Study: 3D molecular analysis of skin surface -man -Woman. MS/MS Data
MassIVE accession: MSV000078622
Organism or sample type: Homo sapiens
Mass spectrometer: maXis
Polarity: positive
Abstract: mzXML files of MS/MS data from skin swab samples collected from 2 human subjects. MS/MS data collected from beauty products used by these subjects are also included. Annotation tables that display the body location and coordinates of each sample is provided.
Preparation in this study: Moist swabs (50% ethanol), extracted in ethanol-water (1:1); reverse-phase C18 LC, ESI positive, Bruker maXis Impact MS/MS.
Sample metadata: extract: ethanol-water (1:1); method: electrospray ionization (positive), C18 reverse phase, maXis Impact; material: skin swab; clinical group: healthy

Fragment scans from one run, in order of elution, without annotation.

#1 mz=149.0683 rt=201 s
105.034 <100> 105.949 <64> 108.017 <53> 110.974 <50> 120.104 <100> 130.006 <83> 131.086 <100> 132.010 <90> 132.067 <55>

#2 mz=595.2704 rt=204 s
144.866 <43> 149.059 <39> 151.039 <100> 158.105 <39> 174.070 <37> 182.125 <44> 225.121 <37> 265.145 <60> 293.142 <37> 377.129 <37> 409.224 <44> 411.122 <46> 415.102 <38> 417.156 <46> 425.198 <39> 540.272 <43> 547.190 <45> 549.320 <38> 551.248 <43> 554.711 <43> 558.748 <72> 563.312 <38>

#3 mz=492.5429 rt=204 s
129.107 <59> 143.876 <60> 202.046 <68> 217.093 <69> 250.083 <64> 251.156 <67> 253.088 <91> 264.089 <60> 267.157 <98> 279.085 <57> 283.103 <56> 291.067 <60> 323.677 <63> 332.128 <57> 335.191 <56> 431.152 <64> 452.743 <63> 459.739 <63> 481.697 <59> 483.275 <100> 488.513 <60> 489.944 <81>

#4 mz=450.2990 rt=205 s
119.153 <74> 133.092 <81> 213.121 <81> 221.156 <78> 225.154 <71> 228.093 <68> 233.134 <71> 235.174 <67> 249.155 <67> 250.315 <89> 251.097 <77> 265.174 <74> 277.061 <64> 287.094 <66> 296.096 <68> 317.130 <68> 336.184 <70> 391.162 <73> 411.128 <100> 429.148 <75> 431.239 <79> 447.890 <71>

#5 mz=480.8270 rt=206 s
131.088 <52> 157.070 <54> 157.118 <58> 177.112 <59> 217.099 <52> 221.170 <52> 225.088 <52> 240.080 <57> 251.160 <61> 311.148 <52> 364.210 <56> 382.256 <52> 403.151 <60> 459.304 <59> 463.230 <68> 465.246 <54> 472.294 <100> 472.779 <57> 476.705 <62> 478.036 <61> 479.046 <55> 479.265 <100>

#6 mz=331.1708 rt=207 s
129.143 <34> 139.041 <30> 151.075 <31> 157.065 <30> 162.068 <34> 163.083 <34> 167.069 <32> 167.143 <36> 178.074 <29> 196.089 <34> 205.052 <31> 221.064 <33> 221.088 <32> 227.123 <33> 245.141 <29> 260.181 <31> 269.070 <42> 287.122 <100> 295.193 <31> 299.128 <40> 301.141 <33> 313.142 <53>

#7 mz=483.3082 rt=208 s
102.068 <47> 133.101 <46> 166.085 <49> 188.103 <63> 205.087 <47> 210.156 <48> 249.146 <54> 263.123 <48> 284.121 <44> 294.113 <45> 298.168 <61> 299.975 <52> 329.114 <72> 371.228 <47> 411.191 <49> 416.194 <44> 450.184 <57> 455.185 <47> 461.777 <73> 472.296 <45> 481.236 <45> 481.289 <100>

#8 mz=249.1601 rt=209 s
119.147 <79> 122.972 <56> 125.097 <61> 139.107 <89> 141.026 <100> 160.022 <68> 163.085 <61> 169.954 <77> 177.047 <60> 184.096 <84> 197.140 <49> 206.077 <81> 207.012 <70> 207.032 <67> 210.041 <56> 229.101 <95> 232.075 <79> 246.014 <26> 247.099 <61> 247.132 <77>

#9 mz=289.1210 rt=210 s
99.980 <26> 114.953 <35> 125.095 <26> 133.103 <26> 140.047 <16> 165.125 <18> 166.111 <13> 191.065 <27> 191.108 <54> 203.085 <23> 213.127 <27> 241.117 <29> 245.070 <30> 257.093 <19> 258.147 <30> 262.933 <29> 263.078 <25> 269.165 <24> 273.097 <19> 273.219 <27> 287.088 <100> 287.132 <26>

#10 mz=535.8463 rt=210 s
219.121 <58> 233.076 <56> 272.207 <96> 276.154 <63> 341.136 <61> 357.143 <57> 359.154 <62> 393.117 <54> 465.261 <55> 488.171 <58> 492.675 <68> 494.452 <59> 503.159 <55> 513.488 <72> 520.297 <54> 524.813 <54> 527.809 <96> 529.286 <59> 533.016 <62> 533.263 <79> 533.848 <89> 534.338 <100>

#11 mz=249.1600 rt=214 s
83.060 <75> 91.072 <75> 114.054 <96> 124.844 <69> 147.963 <91> 156.109 <75> 176.069 <100> 183.044 <76> 192.115 <60> 193.078 <78> 200.093 <73> 205.024 <42> 207.001 <98> 237.745 <16> 238.263 <24> 241.203 <22> 242.990 <82> 245.082 <67> 247.108 <69> 247.136 <60>

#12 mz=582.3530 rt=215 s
106.033 <36> 177.108 <27> 236.124 <28> 250.076 <27> 256.911 <27> 265.165 <29> 267.164 <28> 307.099 <27> 340.137 <27> 382.127 <33> 545.962 <32> 547.009 <38> 551.328 <27> 559.008 <32> 571.861 <28> 579.237 <29> 579.331 <34> 579.697 <35> 579.852 <100> 580.245 <31> 580.364 <49> 580.838 <45>
